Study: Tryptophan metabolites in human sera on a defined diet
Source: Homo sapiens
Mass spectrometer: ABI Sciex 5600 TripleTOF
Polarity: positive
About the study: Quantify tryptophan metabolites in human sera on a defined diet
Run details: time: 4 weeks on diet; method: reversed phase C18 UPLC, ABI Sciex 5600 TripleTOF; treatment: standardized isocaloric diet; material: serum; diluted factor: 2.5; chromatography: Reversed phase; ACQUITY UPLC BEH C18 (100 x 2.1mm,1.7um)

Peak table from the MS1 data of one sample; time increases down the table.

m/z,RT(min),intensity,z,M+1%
137.108,4.22,2.0e2,-,-
158.018,4.22,8.8e1,-,-
215.113,4.22,7.1e1,-,-
163.125,4.22,4.7e1,-,-
121.039,4.22,4.4e1,-,-
205.107,4.26,2.8e2,-,-
203.074,4.26,1.9e2,-,-
113.043,4.26,1.7e2,-,-
234.009,4.26,1.4e2,-,-
135.091,4.30,2.8e2,-,-
141.003,4.30,1.4e2,-,-
101.067,4.30,1.2e2,-,-
200.092,4.30,6.5e1,-,-
85.947,4.30,5.6e1,-,-
141.065,4.30,5.4e1,-,-
224.092,4.30,4.8e1,-,-
146.131,4.30,3.4e1,-,-
139.087,4.33,5.4e2,-,-
174.130,4.33,5.0e2,1,17
225.281,4.33,3.7e2,-,-
212.994,4.33,3.6e2,-,-
128.118,4.33,3.1e2,-,-
142.979,4.33,2.7e2,-,-
128.981,4.33,2.2e2,-,-
117.968,4.33,1.9e2,-,-
288.137,4.33,1.8e2,-,-
135.129,4.33,1.5e2,-,-
113.117,4.33,1.4e2,-,-
103.964,4.33,1.3e2,-,-
131.129,4.33,1.2e2,-,-
162.126,4.33,1.1e2,-,-
87.950,4.33,1.0e2,-,-
122.088,4.33,9.5e1,-,-
172.008,4.33,8.5e1,-,-
123.126,4.33,7.2e1,-,-
71.934,4.37,1.7e2,-,-
79.004,4.37,4.3e1,-,-
109.038,4.37,3.6e1,-,-
208.963,4.41,5.4e2,-,-
195.933,4.41,5.4e2,-,-
